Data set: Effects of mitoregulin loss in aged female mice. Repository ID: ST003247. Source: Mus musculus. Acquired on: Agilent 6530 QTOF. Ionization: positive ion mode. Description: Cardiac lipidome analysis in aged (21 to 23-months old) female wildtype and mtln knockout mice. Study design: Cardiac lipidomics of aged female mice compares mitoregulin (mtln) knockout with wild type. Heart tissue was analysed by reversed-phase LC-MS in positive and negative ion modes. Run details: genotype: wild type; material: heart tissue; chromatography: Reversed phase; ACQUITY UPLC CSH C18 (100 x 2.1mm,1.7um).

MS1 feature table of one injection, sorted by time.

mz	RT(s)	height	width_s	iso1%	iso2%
455.279	185	8.2e3	7	-	-
462.377	185	6.5e3	7	27	-
504.425	185	5.2e3	7	40	-
423.329	185	3.8e3	6	-	-
339.291	185	3.0e3	8	-	-
518.440	185	2.7e3	8	37	-
664.883	185	2.4e3	10	88	-
516.424	185	2.0e3	6	38	-
280.263	186	2.4e3	8	-	-
592.390	186	2.3e3	21	-	-
351.324	186	1.6e3	6	-	-
317.145	187	2.4e3	36	-	-
289.284	187	1.9e3	7	-	-
420.326	187	1.6e3	24	-	-
531.318	188	2.7e3	12	-	-
592.056	189	2.0e3	20	-	-
351.246	189	1.8e3	28	-	-
505.080	189	2.6e3	48	-	-
533.307	189	1.6e3	7	42	-
358.354	190	3.1e3	6	-	-
303.129	190	1.7e3	33	-	-
439.424	191	1.3e4	10	32	-
453.440	191	9.9e3	11	36	-
397.377	191	2.5e3	11	-	-
659.406	192	3.2e3	8	45	54
484.361	192	3.1e3	4	40	-
673.103	193	4.2e3	91	-	-
390.277	193	3.3e3	13	35	-
228.195	194	1.0e4	7	15	-
226.180	194	3.3e3	8	-	-
780.977	194	2.4e3	11	84	-
504.578	195	3.1e3	86	-	-
546.356	195	2.0e3	10	49	-
440.376	196	6.9e3	11	37	-
716.355	197	6.4e3	6	45	44
527.474	197	1.7e3	6	-	-
225.208	199	1.7e3	21	-	-
187.060	200	2.0e3	120	-	-
200.164	201	8.7e3	6	17	-
198.149	201	4.1e3	6	-	-
216.159	201	2.0e3	6	-	-
446.306	201	1.6e3	29	-	-
576.332	201	8.5e3	9	41	-
464.409	201	3.2e3	9	36	-
604.364	202	1.4e4	8	42	10
630.379	202	5.1e3	10	43	-
1078.565	202	3.6e3	5	78	34
397.204	202	2.3e3	9	-	-
648.387	202	2.1e3	8	-	-
553.256	202	1.6e3	10	-	-
634.411	203	7.5e3	9	27	9
540.434	203	1.9e3	4	-	-
646.414	203	1.6e3	11	55	-
496.415	203	1.6e3	21	-	-
300.289	204	8.9e3	7	24	-
405.280	205	1.9e3	6	-	-
380.277	206	1.5e4	10	-	-
462.542	206	4.7e3	12	33	-
226.180	206	4.1e3	6	-	-
250.178	206	3.3e3	4	-	-
221.174	206	2.2e3	4	-	-
555.012	206	1.9e3	6	-	-
923.572	206	1.1e4	12	107	-
228.196	206	1.0e4	6	14	-
462.292	206	5.1e3	11	60	-
244.191	206	4.6e3	6	-	-
396.252	206	4.1e3	10	33	-
403.352	206	3.9e3	10	-	-
831.488	206	2.6e3	8	98	-
266.170	206	1.6e3	7	-	-
616.052	207	1.8e4	13	111	-
223.116	208	1.7e3	9	-	-
1054.641	209	2.8e3	3	60	-
664.411	209	2.2e3	21	35	-
238.101	209	1.8e3	4	-	-
644.331	209	1.7e3	9	-	-
562.327	209	1.9e4	6	32	-
530.380	209	9.6e3	9	-	-
614.340	209	5.2e3	9	39	-
598.378	209	2.0e3	15	-	-
617.389	209	1.9e3	14	-	-
506.362	209	1.6e3	9	-	-
1069.715	210	2.3e4	4	56	22
1047.734	210	2.2e4	4	61	21
104.107	210	5.5e3	10	-	-
1053.742	210	4.3e3	6	59	-
808.037	210	4.0e3	5	85	-
800.050	210	2.4e3	5	81	-
897.665	210	1.8e3	5	54	-
452.383	211	2.7e3	16	-	-
960.557	211	2.1e3	6	54	-
938.575	211	1.6e3	6	62	-
666.320	211	1.6e3	9	-	-
240.152	211	1.8e3	24	-	-
631.338	211	1.6e3	5	-	-
355.368	212	2.2e3	5	-	-
200.164	214	2.2e4	6	15	-
445.399	214	9.4e3	6	28	-
216.159	214	8.8e3	6	16	-
403.351	214	6.1e3	6	29	-
